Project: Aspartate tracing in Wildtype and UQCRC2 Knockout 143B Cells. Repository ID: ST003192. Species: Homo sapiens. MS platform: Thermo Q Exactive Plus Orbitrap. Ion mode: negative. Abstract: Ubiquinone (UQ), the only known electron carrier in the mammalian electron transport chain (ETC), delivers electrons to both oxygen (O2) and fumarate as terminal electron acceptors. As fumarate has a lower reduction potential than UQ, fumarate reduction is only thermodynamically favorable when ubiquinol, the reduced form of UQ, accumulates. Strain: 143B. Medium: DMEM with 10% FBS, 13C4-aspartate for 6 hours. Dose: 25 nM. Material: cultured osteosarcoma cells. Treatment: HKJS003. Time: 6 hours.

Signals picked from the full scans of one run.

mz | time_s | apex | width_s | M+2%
157.129 | 569 | 6.0e4 | 12 | -
92.024 | 569 | 5.6e4 | 6 | -
498.057 | 569 | 5.0e4 | 13 | -
116.034 | 569 | 4.9e4 | 59 | -
136.050 | 569 | 4.4e4 | 6 | -
163.061 | 569 | 4.3e4 | 35 | -
178.959 | 569 | 4.0e4 | 13 | -
91.039 | 569 | 3.5e4 | 40 | -
156.138 | 569 | 2.4e4 | 25 | -
445.122 | 569 | 7.7e4 | 10 | -
94.036 | 571 | 2.3e5 | 153 | -
253.050 | 571 | 1.7e5 | 16 | -
274.104 | 571 | 1.1e5 | 17 | -
203.066 | 571 | 7.6e4 | 28 | -
257.114 | 571 | 6.5e4 | 10 | -
90.932 | 571 | 5.2e4 | 26 | -
185.056 | 571 | 4.7e4 | 7 | -
130.040 | 571 | 4.4e4 | 7 | -
168.049 | 571 | 3.6e4 | 19 | -
344.032 | 571 | 3.1e4 | 12 | -
99.924 | 571 | 3.0e4 | 7 | -
82.040 | 571 | 2.9e4 | 13 | -
234.061 | 571 | 2.6e4 | 7 | -
81.044 | 571 | 2.5e4 | 12 | -
187.060 | 571 | 2.3e4 | 9 | -
111.080 | 571 | 2.3e4 | 7 | -
240.870 | 571 | 2.7e4 | 13 | -
172.957 | 572 | 1.8e5 | 10 | -
229.082 | 572 | 1.4e5 | 9 | -
154.946 | 572 | 1.0e5 | 12 | -
74.992 | 572 | 9.8e4 | 31 | -
239.016 | 572 | 6.3e4 | 12 | -
208.934 | 572 | 6.0e4 | 7 | -
297.106 | 572 | 4.4e4 | 11 | -
77.968 | 572 | 4.0e4 | 33 | -
203.019 | 572 | 3.8e4 | 19 | -
135.970 | 572 | 3.8e4 | 17 | -
165.054 | 572 | 3.4e4 | 16 | -
123.080 | 572 | 3.3e4 | 48 | -
232.924 | 572 | 2.8e4 | 9 | -
140.964 | 572 | 2.6e4 | 9 | -
238.869 | 572 | 2.5e4 | 9 | -
246.057 | 572 | 2.3e4 | 10 | -
328.058 | 572 | 1.7e5 | 16 | -
406.901 | 572 | 2.6e4 | 13 | -
233.077 | 573 | 1.6e5 | 10 | -
157.115 | 573 | 6.1e4 | 7 | -
171.040 | 573 | 3.5e4 | 12 | -
82.953 | 573 | 3.3e4 | 28 | -
260.088 | 574 | 1.1e5 | 11 | -
328.046 | 574 | 2.9e4 | 16 | -
211.133 | 575 | 3.8e4 | 15 | -
347.039 | 575 | 3.2e4 | 13 | -
227.992 | 575 | 2.6e4 | 10 | -
111.007 | 576 | 2.0e5 | 16 | -
189.003 | 576 | 1.2e5 | 17 | -
219.061 | 576 | 6.5e4 | 9 | -
306.989 | 576 | 5.7e4 | 9 | -
120.055 | 576 | 5.4e4 | 7 | -
154.997 | 576 | 4.9e4 | 13 | -
536.095 | 576 | 4.8e4 | 7 | -
148.023 | 576 | 4.4e4 | 13 | -
118.950 | 576 | 4.3e4 | 32 | -
272.883 | 576 | 3.9e4 | 12 | -
348.970 | 576 | 3.4e4 | 6 | -
288.949 | 576 | 2.8e4 | 15 | -
195.138 | 576 | 2.4e4 | 9 | -
234.913 | 577 | 1.0e5 | 5 | -
399.009 | 577 | 9.8e4 | 5 | -
426.035 | 577 | 5.8e4 | 8 | -
326.934 | 577 | 4.7e4 | 4 | -
459.030 | 577 | 4.0e4 | 6 | -
252.924 | 577 | 3.9e4 | 4 | -
280.035 | 577 | 3.7e4 | 16 | -
270.968 | 577 | 3.6e4 | 13 | -
312.890 | 577 | 3.3e4 | 4 | -
446.009 | 577 | 2.6e4 | 5 | -
384.966 | 577 | 2.6e4 | 6 | -
74.023 | 578 | 1.7e5 | 15 | -
274.872 | 578 | 6.1e4 | 3 | -
216.915 | 578 | 5.6e4 | 20 | -
328.937 | 578 | 5.1e4 | 4 | -
386.955 | 578 | 4.2e4 | 4 | -
284.947 | 578 | 4.0e4 | 6 | -
276.895 | 578 | 3.3e4 | 6 | -
117.074 | 578 | 3.2e4 | 31 | -
138.979 | 578 | 3.2e4 | 9 | -
481.166 | 578 | 3.1e4 | 7 | -
336.061 | 578 | 2.8e4 | 12 | -
308.923 | 578 | 2.8e4 | 6 | -
231.027 | 578 | 2.4e4 | 13 | -
246.073 | 578 | 2.4e4 | 6 | -
404.053 | 578 | 1.2e5 | 8 | -
314.893 | 578 | 6.8e4 | 6 | -
356.861 | 578 | 6.1e4 | 6 | -
296.869 | 578 | 5.7e4 | 7 | -
238.898 | 578 | 2.6e4 | 13 | -
170.996 | 579 | 2.2e5 | 125 | -
198.917 | 579 | 1.8e5 | 77 | -
314.880 | 579 | 1.2e5 | 5 | -
125.899 | 579 | 6.7e4 | 7 | -
232.902 | 579 | 6.5e4 | 33 | -
434.851 | 579 | 5.5e4 | 6 | -
454.838 | 579 | 5.1e4 | 6 | -
159.129 | 579 | 4.9e4 | 61 | -
237.901 | 579 | 3.5e4 | 7 | -
255.912 | 579 | 2.7e4 | 6 | -
211.169 | 579 | 2.5e4 | 13 | -
326.988 | 580 | 1.9e5 | 8 | -
552.802 | 580 | 6.0e4 | 7 | -
434.864 | 580 | 4.3e4 | 13 | -
350.934 | 580 | 3.4e4 | 10 | -
532.826 | 580 | 3.3e4 | 10 | -
139.006 | 581 | 1.0e5 | 17 | -
394.846 | 581 | 7.0e4 | 5 | -
448.910 | 581 | 4.1e4 | 12 | -
119.034 | 581 | 3.7e4 | 15 | -
406.034 | 581 | 3.6e4 | 35 | -
363.124 | 581 | 3.0e4 | 17 | -
376.835 | 581 | 2.6e4 | 10 | -
576.760 | 581 | 2.5e4 | 26 | -
474.812 | 582 | 7.7e4 | 16 | -
510.844 | 582 | 3.6e4 | 28 | -
152.070 | 582 | 3.4e4 | 12 | -
93.000 | 582 | 3.2e4 | 9 | -
573.965 | 582 | 2.9e4 | 29 | -
532.842 | 582 | 2.5e4 | 7 | -
412.882 | 584 | 2.0e5 | 26 | -
534.804 | 584 | 1.0e5 | 23 | -
330.879 | 584 | 6.1e4 | 38 | -
446.820 | 584 | 5.4e4 | 21 | -
475.989 | 584 | 5.1e4 | 15 | -
88.002 | 584 | 4.0e4 | 19 | -
504.011 | 584 | 3.7e4 | 32 | -
197.154 | 584 | 3.0e4 | 16 | -
608.837 | 584 | 2.9e4 | 17 | -
550.778 | 584 | 2.4e4 | 23 | -
480.981 | 584 | 1.3e5 | 12 | -
287.994 | 584 | 5.0e4 | 12 | -
322.044 | 584 | 3.4e4 | 15 | -
132.055 | 585 | 1.6e5 | 9 | -
135.944 | 585 | 1.5e5 | 32 | -
652.755 | 585 | 1.2e5 | 17 | -
554.778 | 585 | 9.9e4 | 16 | -
298.858 | 585 | 7.4e4 | 14 | -
194.954 | 585 | 6.5e4 | 7 | -
78.934 | 585 | 4.8e4 | 14 | -
181.086 | 585 | 3.4e4 | 12 | -
150.066 | 585 | 3.3e4 | 6 | -
186.084 | 585 | 3.0e4 | 29 | -
337.847 | 585 | 2.6e4 | 3 | -
195.033 | 585 | 2.4e4 | 9 | -
255.245 | 585 | 4.1e4 | 64 | -
296.894 | 585 | 2.6e4 | 36 | -
436.827 | 587 | 2.1e5 | 21 | -
87.044 | 587 | 1.9e5 | 125 | -
356.999 | 587 | 1.1e5 | 23 | -
732.722 | 587 | 6.0e4 | 13 | -
255.222 | 587 | 4.3e4 | 13 | -
380.944 | 587 | 4.1e4 | 14 | -
456.801 | 587 | 4.0e4 | 13 | -
452.801 | 587 | 3.7e4 | 25 | -
684.830 | 587 | 3.6e4 | 13 | -
474.928 | 587 | 3.2e4 | 19 | -
186.157 | 587 | 3.1e4 | 10 | -
187.107 | 587 | 2.6e4 | 6 | -
634.744 | 587 | 1.0e5 | 11 | -
488.877 | 588 | 2.2e5 | 13 | -
196.950 | 588 | 1.9e5 | 17 | -
80.962 | 588 | 1.6e5 | 16 | -
132.945 | 588 | 7.0e4 | 16 | -
125.059 | 588 | 5.2e4 | 62 | -
478.921 | 588 | 4.6e4 | 16 | -
126.055 | 588 | 4.3e4 | 7 | -
447.817 | 588 | 4.2e4 | 23 | -
103.002 | 588 | 4.2e4 | 9 | -
294.927 | 588 | 3.9e4 | 20 | -
234.985 | 588 | 2.8e4 | 13 | -
311.222 | 588 | 2.5e4 | 10 | -
555.778 | 588 | 2.5e4 | 13 | -
212.079 | 588 | 2.4e4 | 6 | -
656.726 | 588 | 2.3e4 | 14 | -
178.939 | 589 | 1.4e5 | 16 | -
374.956 | 589 | 9.2e4 | 12 | -
150.979 | 589 | 8.6e4 | 16 | -
276.979 | 589 | 8.3e4 | 14 | -
586.854 | 589 | 7.9e4 | 12 | -
157.128 | 589 | 6.8e4 | 20 | -
137.939 | 589 | 6.1e4 | 20 | -
108.020 | 589 | 4.7e4 | 23 | -
376.951 | 589 | 3.6e4 | 16 | -
398.885 | 589 | 3.0e4 | 22 | -
165.054 | 589 | 2.9e4 | 14 | -
597.911 | 589 | 2.7e4 | 20 | -
536.768 | 589 | 2.5e4 | 7 | -
378.012 | 589 | 2.4e4 | 17 | -
414.868 | 590 | 5.0e4 | 21 | -
632.769 | 590 | 4.3e4 | 15 | 17
570.910 | 590 | 3.6e4 | 19 | -
426.818 | 590 | 3.2e4 | 10 | -
136.023 | 591 | 1.8e5 | 6 | -
71.012 | 591 | 1.6e5 | 7 | -
194.936 | 591 | 8.4e4 | 17 | -
319.036 | 591 | 7.1e4 | 12 | -
182.058 | 591 | 4.5e4 | 6 | -
278.975 | 591 | 4.1e4 | 10 | -
134.027 | 591 | 4.0e4 | 14 | -
336.875 | 591 | 2.9e4 | 73 | -
79.962 | 591 | 2.8e4 | 12 | -
96.965 | 592 | 1.6e5 | 7 | -
125.899 | 592 | 1.0e5 | 7 | -
232.989 | 592 | 6.1e4 | 14 | -
261.028 | 592 | 5.7e4 | 19 | -
214.070 | 592 | 5.7e4 | 13 | -
215.128 | 592 | 4.0e4 | 57 | -
156.065 | 592 | 3.9e4 | 6 | -
535.785 | 592 | 2.7e4 | 6 | -
266.967 | 594 | 2.2e5 | 26 | -
107.035 | 594 | 1.9e5 | 10 | -
133.007 | 594 | 1.4e5 | 7 | -
117.008 | 594 | 7.1e4 | 12 | -
472.933 | 594 | 6.5e4 | 16 | -
169.993 | 594 | 6.0e4 | 17 | -
133.017 | 595 | 2.1e5 | 15 | -
96.965 | 595 | 1.0e5 | 15 | -
338.988 | 595 | 7.9e4 | 17 | -
118.012 | 595 | 7.5e4 | 15 | -
388.890 | 595 | 5.4e4 | 16 | -
255.246 | 595 | 4.3e4 | 82 | -
105.033 | 595 | 4.3e4 | 28 | -
364.944 | 595 | 3.9e4 | 12 | -
133.003 | 595 | 3.4e4 | 6 | -
137.033 | 595 | 3.0e4 | 7 | -
140.034 | 595 | 2.8e4 | 7 | -
164.985 | 595 | 2.7e4 | 10 | -
428.856 | 596 | 4.6e4 | 26 | -
182.996 | 597 | 2.1e5 | 16 | -
145.086 | 597 | 1.5e5 | 590 | -
139.030 | 597 | 6.4e4 | 13 | -
510.859 | 597 | 5.3e4 | 20 | -
156.102 | 597 | 3.6e4 | 65 | -
331.947 | 597 | 3.4e4 | 13 | -
632.780 | 597 | 3.1e4 | 9 | -
285.207 | 597 | 2.7e4 | 12 | -
96.959 | 598 | 1.4e5 | 16 | -
80.964 | 598 | 1.1e5 | 39 | -
96.972 | 598 | 9.2e4 | 23 | -
125.899 | 598 | 8.9e4 | 10 | -
279.034 | 598 | 6.7e4 | 10 | -
274.140 | 598 | 6.1e4 | 9 | -
92.033 | 598 | 5.8e4 | 15 | -
335.879 | 598 | 4.7e4 | 33 | -
90.026 | 598 | 3.6e4 | 14 | -
156.138 | 598 | 2.9e4 | 7 | -
242.990 | 598 | 2.6e4 | 9 | -
495.182 | 598 | 3.9e4 | 19 | -
481.166 | 598 | 2.9e4 | 13 | -
254.936 | 598 | 2.7e4 | 19 | -
72.992 | 600 | 1.3e5 | 15 | -
274.025 | 600 | 6.8e4 | 11 | 34
723.911 | 600 | 6.8e4 | 23 | -
99.007 | 600 | 4.8e4 | 31 | -
159.029 | 600 | 4.6e4 | 17 | -
532.842 | 600 | 2.8e4 | 17 | -
238.976 | 600 | 1.2e5 | 12 | -
528.959 | 600 | 6.9e4 | 16 | -
625.934 | 600 | 6.7e4 | 23 | -
545.967 | 600 | 3.5e4 | 25 | -
133.021 | 601 | 7.0e4 | 10 | -
197.154 | 601 | 3.0e4 | 6 | -
237.980 | 601 | 2.8e4 | 13 | -
387.009 | 601 | 2.9e4 | 15 | -
290.981 | 601 | 2.6e4 | 12 | -
125.023 | 603 | 9.4e4 | 31 | -
312.172 | 603 | 7.6e4 | 25 | -
141.018 | 603 | 4.5e4 | 28 | -
133.022 | 603 | 3.7e4 | 7 | -
109.028 | 603 | 3.7e4 | 29 | -
182.058 | 603 | 3.4e4 | 23 | -
120.044 | 603 | 3.1e4 | 36 | -
392.903 | 603 | 2.5e4 | 20 | -
309.174 | 603 | 2.4e4 | 44 | -
289.033 | 603 | 2.0e5 | 14 | -
507.992 | 603 | 1.2e5 | 19 | -
625.946 | 603 | 7.0e4 | 23 | -
529.955 | 603 | 4.2e4 | 19 | -
410.148 | 603 | 2.7e4 | 23 | -
87.007 | 604 | 1.7e5 | 124 | -
189.003 | 604 | 1.1e5 | 17 | -
394.846 | 604 | 6.1e4 | 26 | -
114.935 | 604 | 6.1e4 | 10 | -
150.001 | 604 | 3.9e4 | 85 | -
308.991 | 604 | 2.8e4 | 10 | -
97.148 | 604 | 2.3e4 | 6 | -
321.063 | 605 | 9.9e4 | 10 | -
203.066 | 605 | 9.0e4 | 16 | -
263.475 | 605 | 7.0e4 | 16 | -
157.115 | 605 | 5.7e4 | 7 | -
603.965 | 605 | 4.5e4 | 19 | -
143.034 | 605 | 4.0e4 | 31 | -
316.954 | 605 | 2.7e4 | 12 | -
320.067 | 605 | 2.7e4 | 10 | -
219.035 | 605 | 2.7e4 | 9 | -
167.056 | 605 | 2.3e4 | 9 | -
535.037 | 606 | 1.2e5 | 14 | -
237.901 | 606 | 5.1e4 | 13 | -
379.955 | 606 | 4.4e4 | 13 | -
523.859 | 606 | 2.4e4 | 17 | -
96.959 | 607 | 1.6e5 | 48 | -
423.161 | 607 | 1.5e5 | 19 | -
403.998 | 607 | 8.1e4 | 13 | -
131.089 | 607 | 7.5e4 | 118 | -
341.945 | 607 | 4.2e4 | 13 | -
421.911 | 607 | 3.9e4 | 15 | -
395.129 | 607 | 3.9e4 | 19 | -
119.034 | 607 | 3.0e4 | 13 | -
626.934 | 607 | 2.4e4 | 20 | -
205.983 | 607 | 2.4e4 | 7 | -
339.199 | 607 | 2.2e5 | 26 | 5
297.152 | 607 | 2.0e5 | 26 | -
281.978 | 607 | 1.9e5 | 13 | -
255.912 | 607 | 4.5e4 | 16 | -
403.901 | 607 | 3.2e4 | 16 | -
74.023 | 608 | 1.8e5 | 138 | -
125.898 | 608 | 1.1e5 | 6 | -
409.145 | 608 | 1.1e5 | 17 | -
406.004 | 608 | 1.0e5 | 13 | -
303.960 | 608 | 9.1e4 | 14 | -
282.020 | 608 | 7.7e4 | 13 | -
299.014 | 608 | 7.6e4 | 13 | -
501.877 | 608 | 7.0e4 | 15 | -
499.900 | 608 | 4.1e4 | 12 | -
401.924 | 608 | 3.2e4 | 13 | -
201.037 | 608 | 3.0e4 | 9 | -
105.054 | 608 | 2.7e4 | 6 | -
305.924 | 608 | 2.4e4 | 16 | -
663.024 | 608 | 2.3e4 | 13 | -
277.033 | 609 | 1.2e5 | 12 | -
369.010 | 609 | 6.8e4 | 10 | -
226.995 | 609 | 5.5e4 | 10 | -
323.028 | 609 | 3.7e4 | 13 | -
265.147 | 610 | 1.9e5 | 48 | -
197.894 | 610 | 1.2e5 | 66 | -
179.883 | 610 | 6.6e4 | 47 | -
437.176 | 610 | 6.5e4 | 23 | -
401.937 | 610 | 6.3e4 | 15 | -
211.133 | 610 | 4.6e4 | 128 | -
214.070 | 610 | 4.4e4 | 187 | -
298.156 | 610 | 3.3e4 | 23 | -
323.934 | 610 | 3.3e4 | 15 | -
404.999 | 610 | 2.9e4 | 15 | -
150.055 | 610 | 2.8e4 | 10 | -
308.978 | 610 | 2.8e4 | 16 | -
176.889 | 610 | 2.8e4 | 12 | -
198.904 | 610 | 2.5e4 | 9 | -
354.838 | 610 | 2.5e4 | 23 | -
141.091 | 611 | 2.0e5 | 12 | -
314.880 | 611 | 1.2e5 | 45 | -
194.900 | 611 | 5.5e4 | 41 | -
108.044 | 611 | 3.9e4 | 182 | -
587.030 | 611 | 3.8e4 | 17 | -
184.097 | 611 | 3.4e4 | 6 | -
278.981 | 611 | 3.0e4 | 12 | -
491.085 | 611 | 2.9e4 | 17 | -
164.107 | 611 | 2.9e4 | 6 | -
256.910 | 611 | 2.6e4 | 23 | -
450.838 | 611 | 2.3e4 | 47 | -
296.869 | 612 | 6.3e4 | 44 | -
317.098 | 612 | 2.6e4 | 15 | -
125.899 | 613 | 9.9e4 | 6 | -
685.006 | 613 | 7.8e4 | 13 | -
272.000 | 613 | 7.6e4 | 15 | -
289.115 | 613 | 7.5e4 | 11 | -
110.974 | 613 | 7.5e4 | 52 | -
164.115 | 613 | 3.3e4 | 31 | -
123.080 | 613 | 3.1e4 | 19 | -
105.033 | 613 | 3.1e4 | 10 | -
303.947 | 613 | 2.8e4 | 12 | -
236.096 | 613 | 2.6e4 | 28 | -
104.034 | 613 | 2.3e4 | 6 | -
319.043 | 616 | 1.1e5 | 17 | -
152.985 | 617 | 7.3e4 | 17 | -
118.040 | 617 | 6.7e4 | 7 | -
120.055 | 617 | 6.6e4 | 20 | -
153.054 | 617 | 3.7e4 | 17 | -
179.070 | 617 | 3.1e4 | 17 | -
90.026 | 617 | 2.4e4 | 7 | -
193.064 | 619 | 5.2e4 | 17 | -
127.014 | 619 | 3.9e4 | 29 | -
84.008 | 619 | 3.8e4 | 79 | -
144.073 | 619 | 3.3e4 | 15 | -
99.019 | 619 | 3.0e4 | 22 | -
156.138 | 619 | 2.5e4 | 10 | -
108.020 | 620 | 3.1e4 | 16 | -
262.962 | 620 | 2.4e4 | 13 | -
481.000 | 620 | 2.5e4 | 16 | -
362.050 | 621 | 8.3e4 | 13 | -
454.838 | 621 | 3.8e4 | 51 | -
135.970 | 621 | 3.0e4 | 10 | -
237.133 | 621 | 2.9e4 | 6 | -
